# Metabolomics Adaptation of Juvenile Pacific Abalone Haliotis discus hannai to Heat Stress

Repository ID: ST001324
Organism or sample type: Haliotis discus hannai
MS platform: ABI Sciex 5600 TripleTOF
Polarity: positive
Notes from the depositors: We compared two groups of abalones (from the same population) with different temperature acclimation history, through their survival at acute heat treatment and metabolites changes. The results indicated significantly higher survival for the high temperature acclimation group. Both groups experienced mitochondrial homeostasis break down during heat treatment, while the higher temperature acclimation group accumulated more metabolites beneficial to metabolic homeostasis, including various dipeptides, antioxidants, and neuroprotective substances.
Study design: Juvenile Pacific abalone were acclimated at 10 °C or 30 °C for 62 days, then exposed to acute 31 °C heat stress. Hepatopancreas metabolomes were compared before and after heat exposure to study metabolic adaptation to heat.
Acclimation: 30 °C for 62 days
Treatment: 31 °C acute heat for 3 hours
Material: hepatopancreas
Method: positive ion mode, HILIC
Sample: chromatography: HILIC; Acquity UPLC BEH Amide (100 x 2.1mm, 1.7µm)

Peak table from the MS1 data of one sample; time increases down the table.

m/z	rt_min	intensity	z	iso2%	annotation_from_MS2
317.210	0.76	8.6e4	1	-
229.154	0.76	6.4e4	-	-
288.190	0.76	5.8e4	-	-
291.194	0.76	4.3e4	-	-
199.143	0.76	3.5e4	-	-
290.148	0.76	3.1e4	-	-
299.199	0.76	2.3e4	1	-
321.241	0.78	3.2e5	1	-	C20H33O3+
267.133	0.78	1.9e5	1	-
132.101	0.78	1.2e5	-	-
104.069	0.78	8.6e4	-	-
551.262	0.78	7.0e4	-	-
395.277	0.78	6.3e4	-	-
316.221	0.78	5.6e4	-	-
337.236	0.78	5.0e4	-	-
593.272	0.78	5.0e4	-	-
143.116	0.78	4.3e4	-	-
303.230	0.78	2.3e4	1	-
535.268	0.79	9.1e6	1	5
233.149	0.79	1.0e6	1	-
533.251	0.79	2.3e5	-	-
534.257	0.79	2.1e5	-	-
136.074	0.79	1.3e5	-	-
198.147	0.79	6.0e4	-	-
134.080	0.79	5.8e4	-	-
243.169	0.79	4.7e4	-	-
1124.507	0.79	4.5e4	-	-
366.201	0.79	3.5e4	-	-
549.246	0.79	2.7e4	-	-
176.080	0.79	2.5e4	-	-
173.127	0.79	2.3e4	-	-
219.132	0.80	1.4e5	1	-
472.308	0.80	5.1e4	-	-
433.241	0.80	4.9e4	-	-
550.250	0.80	3.1e4	-	-
213.159	0.80	3.1e4	-	-
736.599	0.80	3.0e4	-	-
116.070	0.80	2.5e4	-	-
387.260	0.81	1.7e6	1	3
298.212	0.81	9.7e4	-	-
409.238	0.81	8.2e4	-	-
294.144	0.81	3.6e4	-	-
120.079	0.81	3.5e4	-	-
373.242	0.81	2.5e4	-	-
100.075	0.82	5.0e4	-	-
304.184	0.82	3.2e4	-	-	C13H26N3O5+
185.127	0.82	3.0e4	-	-
417.231	0.82	2.2e4	-	-
274.274	0.83	3.6e7	1	1
256.263	0.84	6.4e4	-	-
318.299	0.86	8.4e5	1	-
508.324	0.86	1.6e5	1	6
205.118	0.86	4.5e4	1	-
253.117	0.87	7.0e4	1	-
362.322	0.87	4.1e4	1	6	C20H44NO4+
246.242	0.90	1.2e5	1	-
332.221	0.90	2.9e4	1	-
277.179	0.91	4.3e4	1	-
123.054	0.97	4.0e4	-	-
533.252	1.04	5.5e4	-	-
218.210	1.06	2.4e4	-	-
175.106	1.07	4.8e4	1	5
274.274	1.08	3.3e6	1	2
191.102	1.08	1.1e5	1	-
104.069	1.08	2.3e4	-	-
191.100	1.09	9.9e4	1	-
318.299	1.12	8.7e4	1	3
120.064	1.12	2.7e4	-	-
161.091	1.14	8.1e4	1	-
1173.445	1.14	2.3e4	1	-
253.117	1.15	2.6e4	1	-
387.259	1.16	1.4e5	1	-	C18H35N4O5+
551.262	1.16	4.2e4	1	-
339.133	1.16	3.2e4	1	3
587.227	1.17	5.4e5	1	-
260.159	1.20	4.6e4	1	-
290.267	1.21	7.2e4	1	-
277.179	1.23	2.9e4	1	-
235.128	1.24	4.9e4	1	-	C9H19N2O5+
187.106	1.28	4.3e4	1	-
205.117	1.28	3.5e4	1	-
254.247	1.29	3.6e4	1	-
134.080	1.29	2.3e4	1	-
537.248	1.31	2.1e5	1	6
147.076	1.33	5.0e4	-	-	C5H11N2O3+
90.055	1.33	2.6e4	-	-
163.121	1.33	2.4e4	1	-
282.118	1.33	2.4e4	-	-
201.122	1.34	2.3e4	1	-	C9H17N2O3+
246.143	1.39	2.9e4	1	-
177.086	1.42	1.4e5	1	1
274.175	1.45	7.3e4	1	-	C12H24N3O4+
72.081	1.45	5.1e4	1	-
117.101	1.45	2.3e4	-	-
591.222	1.49	7.7e4	1	9
535.268	1.54	2.7e6	1	6
534.259	1.54	8.5e4	-	-
221.113	1.57	1.2e5	1	-
173.091	1.58	8.0e4	1	-
191.102	1.58	3.3e4	1	-
134.080	1.58	2.5e4	1	-
203.101	1.59	6.2e4	-	-
74.059	1.60	4.0e4	1	-
299.098	1.60	2.2e4	-	-
533.251	1.61	7.5e4	-	-
589.238	1.63	3.4e5	1	7
144.064	1.64	7.2e4	-	-
161.091	1.64	4.4e4	1	-
290.267	1.64	2.9e4	1	-
298.096	1.67	1.7e5	-	-	C11H15N5O3S [M+H]+
260.160	1.67	4.3e4	1	-	C11H22N3O4+
255.132	1.67	2.8e4	1	-
537.247	1.70	1.2e5	1	7
587.227	1.71	4.7e5	1	-
1173.446	1.71	2.5e4	1	-
339.252	1.74	3.2e4	1	4
551.262	1.77	4.1e4	1	8
198.147	1.79	3.6e4	1	-
128.069	1.79	3.2e4	1	-
226.067	1.79	2.5e4	-	-
227.175	1.81	1.7e5	1	-
186.075	1.81	1.1e5	-	-
126.054	1.81	3.3e4	-	-
204.086	1.81	2.8e4	-	-
591.221	1.83	1.0e5	1	7
522.378	1.87	7.5e5	1	5
154.052	1.88	1.8e5	1	4
520.363	1.90	5.3e5	1	-
828.549	1.90	2.7e4	1	-
500.393	1.92	1.0e5	1	-
589.207	1.92	8.5e4	1	-
832.581	1.92	3.9e4	1	-
834.597	1.93	8.0e4	1	30
830.565	1.93	3.2e4	1	-
806.568	1.94	3.4e5	1	-
808.582	1.95	3.8e5	1	19
804.548	1.95	6.2e4	1	-	PC 38:7, C46H78NO8P [M+H]+
498.376	1.95	3.9e4	1	-
802.533	1.96	8.2e4	1	-
782.566	1.97	6.7e5	1	12
780.552	1.98	1.8e6	1	-	C44H78NO8P [M+H]+
778.534	1.98	7.1e4	1	-
207.096	1.98	5.9e4	1	-
794.567	1.98	4.6e4	1	-	C45H80NO8P [M+H]+
189.085	1.98	2.5e4	-	-
766.539	1.99	1.0e5	1	-
768.550	1.99	4.9e4	1	17
494.345	1.99	2.5e4	1	-
539.262	2.01	4.2e4	1	7
764.521	2.01	2.4e4	1	-
752.521	2.03	3.6e5	1	-
776.519	2.03	2.5e4	1	-
754.536	2.04	5.6e5	1	-
522.378	2.04	4.3e5	1	5
756.549	2.05	2.1e5	1	-
758.565	2.05	9.9e4	1	-	PC 34:2, C42H80NO8P [M+H]+
474.377	2.05	6.0e4	-	-
738.506	2.05	4.2e4	1	-	C41H73NO8P+
740.521	2.05	4.1e4	1	-
520.363	2.06	2.9e5	1	-
726.505	2.07	1.8e5	1	-
137.045	2.07	3.1e4	-	-
732.551	2.08	1.5e5	1	-
730.534	2.08	7.1e4	1	-	PC 32:2, C40H76NO8P [M+H]+
313.272	2.09	5.6e5	1	2
485.285	2.09	2.0e5	1	-
728.520	2.09	1.4e5	1	-	C38H76NNaO8P+
467.275	2.09	7.9e4	1	-
507.267	2.09	5.8e4	1	-
449.264	2.09	4.3e4	1	5
969.565	2.09	3.6e4	1	13
706.535	2.10	8.0e4	-	-	PC 30:0, C38H76NO8P [M+H]+
704.520	2.10	7.7e4	1	-
834.597	2.10	5.6e4	1	-
832.581	2.10	2.9e4	1	-
806.568	2.12	2.4e5	1	-
808.583	2.13	2.6e5	1	-
802.534	2.13	4.4e4	1	-
804.548	2.13	3.6e4	1	-
780.552	2.14	1.1e6	1	-
778.535	2.15	4.5e4	1	-
768.551	2.15	3.7e4	-	-
679.507	2.16	4.9e4	1	5
474.376	2.16	4.4e4	-	-
738.538	2.16	2.6e4	1	-	PC O-34:5, C42H76NO7P [M+H]+
754.536	2.17	3.6e5	1	-
752.521	2.17	2.5e5	1	-	C40H76NNaO8P+
322.189	2.17	4.3e4	1	-	C20H24N3O+
760.582	2.18	9.1e4	1	11
756.549	2.19	1.7e5	1	-	C42H78NO8P [M+H]+
740.519	2.19	3.3e4	1	-
738.505	2.19	3.2e4	1	-
734.563	2.19	2.3e4	1	-
726.505	2.20	1.2e5	1	-	C38H74NNaO8P+
728.519	2.22	9.4e4	1	-
730.533	2.22	5.0e4	-	-	PC 32:2, C40H76NO8P [M+H]+
707.538	2.23	3.1e4	-	-
678.505	2.26	1.4e5	-	-	C36H72NO8P [M+H]+
252.109	2.28	1.1e5	1	2
136.061	2.28	4.4e4	-	-
200.102	2.28	3.7e4	-	-
201.086	2.28	3.1e4	1	-
218.112	2.28	3.0e4	1	-
230.248	2.30	2.2e5	-	-
313.272	2.34	6.6e5	1	2	C19H37O3+
485.285	2.34	2.3e5	1	4	C22H46O9P+
507.268	2.34	1.2e5	1	4	C22H45NaO9P+
467.276	2.34	1.0e5	1	-
449.264	2.34	6.1e4	1	4
969.564	2.34	4.0e4	1	15
991.544	2.34	3.7e4	1	16
523.240	2.34	2.3e4	1	7
215.174	2.35	4.2e4	-	-
258.180	2.35	2.5e4	-	-	C12H24N3O3+
790.520	2.35	2.2e4	1	-
128.069	2.36	2.5e4	-	-
453.341	2.39	1.8e5	1	-
480.403	2.41	3.2e4	1	-
569.273	2.43	3.3e4	1	8
367.015	2.45	6.8e4	1	4
454.386	2.47	3.8e5	1	-
345.033	2.47	2.3e5	1	4
252.986	2.47	5.2e4	1	4
456.400	2.47	2.7e4	1	4
476.370	2.47	2.3e4	1	-
474.356	2.48	1.3e5	-	-
467.275	2.48	5.3e4	1	-
485.285	2.48	4.6e4	1	5
507.267	2.48	2.4e4	1	-
313.272	2.48	2.3e4	-	-
623.247	2.49	3.0e4	1	9
440.371	2.50	4.7e4	-	-
452.372	2.50	4.0e4	-	-
136.061	2.52	5.7e4	-	-
450.355	2.52	3.5e4	1	-
357.137	2.53	4.5e4	-	-
448.341	2.54	2.0e5	1	-
428.371	2.55	1.7e5	1	5
297.105	2.55	4.5e4	1	-
257.112	2.55	3.5e4	-	-	C11H17N2O5+
426.357	2.56	5.3e5	1	-
446.325	2.56	1.9e5	1	-
475.324	2.56	2.7e4	-	-
400.341	2.58	7.8e5	1	3
113.034	2.58	1.6e5	-	-
621.232	2.58	7.3e4	1	-
414.356	2.58	5.9e4	1	-	CAR 17:0, C24H47NO4 [M+H]+
245.076	2.58	3.6e4	1	-
424.341	2.59	1.2e5	1	-
420.309	2.59	1.1e5	1	-
422.325	2.59	1.1e5	1	-
398.325	2.61	1.0e5	1	-
454.345	2.61	3.8e4	1	-
386.326	2.63	6.3e4	1	4
236.112	2.63	6.3e4	-	-
204.085	2.63	6.3e4	-	-
186.075	2.63	2.4e4	1	-
433.379	2.65	9.2e4	1	-
105.069	2.65	7.7e4	-	-
122.095	2.65	3.6e4	1	-
137.046	2.67	2.4e6	1	-
372.309	2.67	2.3e5	1	4
159.026	2.67	1.1e5	1	-
370.294	2.67	5.2e4	-	-	CAR 14:1, C21H39NO4 [M+H]+
119.034	2.67	3.7e4	-	-
273.083	2.67	2.5e4	-	-	C10H9N8O2+
500.392	2.67	2.4e4	1	-
279.170	2.68	3.4e4	-	-
404.140	2.68	2.6e4	-	-
258.180	2.68	2.6e4	-	-
268.104	2.69	9.5e5	1	1
136.061	2.69	7.8e4	-	-
371.264	2.69	6.3e4	-	-
368.277	2.69	2.2e4	-	-
576.400	2.70	1.4e5	1	9
358.293	2.70	2.7e4	1	4	CAR 13:0, C20H39NO4 [M+H]+
124.086	2.70	2.5e4	-	-
598.383	2.71	2.3e4	1	12
572.369	2.72	9.6e5	1	9	C28H56NNaO7P+
550.386	2.72	5.2e5	1	4	C28H57NO7P+
548.367	2.73	1.3e5	1	-
570.354	2.74	3.0e6	1	-
568.336	2.74	6.3e4	1	-	C28H52NNaO7P+
366.262	2.74	3.9e4	1	-
544.338	2.75	4.8e6	1	7	C26H52NNaO7P+
556.338	2.75	7.6e4	1	-
344.279	2.75	6.3e4	1	-
1113.681	2.75	5.6e4	1	50
536.368	2.75	2.5e4	1	15
566.320	2.75	2.2e4	-	-
1085.653	2.76	1.3e5	1	-
132.101	2.76	1.2e5	-	-
184.073	2.76	5.6e4	1	-
1111.668	2.76	4.1e4	1	-
542.323	2.78	8.3e6	1	-	C26H50NNaO7P+
1083.639	2.78	1.2e5	1	-
1063.669	2.78	8.1e4	1	-
564.305	2.78	2.8e4	1	-
522.355	2.80	2.7e6	1	5	C26H53NO7P+
1061.650	2.80	2.5e4	1	-
330.263	2.81	2.1e5	1	4
146.116	2.81	7.0e4	1	-
534.353	2.81	4.2e4	1	-	C27H53NO7P+
144.080	2.81	3.0e4	-	-
520.338	2.82	1.8e6	1	-
496.339	2.82	6.4e5	1	4	C24H51NO7P+
508.337	2.82	9.8e4	1	-
530.320	2.82	3.2e4	1	-
492.343	2.82	2.7e4	1	-
518.323	2.84	2.3e6	1	-	C24H50NNaO7P+
550.384	2.84	3.9e5	1	6
466.327	2.84	5.7e4	1	-
516.307	2.85	2.1e6	1	-
494.323	2.85	7.3e5	1	-
570.354	2.85	4.2e5	1	26
137.045	2.85	2.0e5	1	-
528.305	2.85	6.1e4	1	-	C27H47NO7P+
502.291	2.86	5.9e5	1	5
361.270	2.86	2.8e4	1	-
544.338	2.87	1.1e6	-	-	C26H52NNaO7P+
548.368	2.87	2.7e5	1	-
482.322	2.87	2.0e5	1	5
536.370	2.87	7.0e4	1	-	LPC 19:1, C27H54NO7P [M+H]+
542.323	2.88	1.9e6	1	-
166.072	2.88	5.6e5	1	1
546.352	2.88	1.3e5	1	-
492.307	2.88	5.4e4	1	-
316.246	2.88	3.6e4	1	-	C17H34NO4+
317.139	2.88	3.5e4	1	-
480.307	2.88	3.4e4	1	-	C23H47NO7P+
522.354	2.89	3.0e6	1	7
500.276	2.89	6.3e5	1	-	C25H43NO7P+
359.257	2.89	4.1e4	1	-
438.296	2.89	3.1e4	1	-
468.307	2.90	2.9e6	1	3	C22H47NO7P+
510.353	2.90	1.5e5	1	5
520.338	2.91	3.2e5	1	-	C26H51NO7P+
466.291	2.92	6.9e4	1	-
508.336	2.92	4.2e4	1	-
416.336	2.92	2.2e4	1	-	CAR 16:0;O, C23H45NO5 [M+H]+
496.339	2.93	8.7e6	1	3
135.014	2.93	7.8e5	1	-
518.322	2.93	4.3e5	1	-
302.232	2.93	6.0e4	1	-
991.668	2.93	5.0e4	1	15
100.935	2.93	5.0e4	1	-
119.990	2.93	3.9e4	-	-
478.326	2.93	2.6e4	1	-
90.915	2.93	2.5e4	-	-
516.307	2.94	3.1e5	1	-
455.294	2.94	2.3e4	-	-
494.323	2.95	4.2e5	1	-
482.322	2.96	6.2e5	1	4
502.291	2.98	8.7e4	1	-
440.275	3.00	3.5e4	-	-	C20H43NO7P+
468.309	3.01	2.6e6	1	4
500.276	3.01	1.1e5	1	-
480.307	3.02	1.8e5	1	-	C23H47NO7P+
329.242	3.02	3.4e4	1	-
466.292	3.02	3.1e4	1	-	LPC 14:1, C22H44NO7P [M+H]+
490.288	3.02	2.9e4	-	-
371.264	3.03	9.7e4	1	4
300.216	3.03	5.1e4	-	-	C16H30NO4+
258.180	3.03	2.2e4	1	-	C12H24N3O3+
454.294	3.04	2.0e5	1	4
141.997	3.05	2.8e4	-	-
288.217	3.07	1.2e5	1	2
440.275	3.09	2.2e4	-	-	C20H43NO7P+
426.259	3.11	4.0e4	1	-
135.014	3.16	1.1e5	1	-
286.201	3.16	8.4e4	-	-	C15H28NO4+
98.975	3.19	2.7e4	-	-
274.200	3.22	9.6e4	1	2
112.049	3.25	2.5e4	-	-
215.175	3.27	3.9e4	-	-
784.469	3.30	2.3e4	1	15
377.145	3.32	2.1e5	1	2
124.086	3.32	2.7e4	1	-
307.043	3.39	3.1e4	1	7
559.148	3.40	1.3e5	1	5	C20H24N8NaO10+
291.070	3.40	8.9e4	1	2
428.116	3.40	3.9e4	1	-
325.758	3.40	3.5e4	2	-
137.045	3.41	1.6e6	-	-
269.087	3.41	3.0e5	1	1
537.166	3.41	1.7e5	1	5
260.184	3.41	1.6e5	1	2
138.055	3.43	6.9e6	1	1
275.102	3.43	2.9e5	1	2
144.137	3.43	2.9e4	-	-
94.064	3.44	3.2e5	1	-
124.038	3.44	2.4e5	1	-
231.111	3.44	5.7e4	1	-
253.093	3.44	5.3e4	1	-
78.033	3.44	4.6e4	-	-
187.121	3.44	4.3e4	1	-
297.083	3.46	1.0e5	1	-	C14H14N2NaO4+
176.009	3.46	3.7e4	-	-
160.035	3.47	1.5e5	-	-
164.092	3.48	3.6e4	-	-
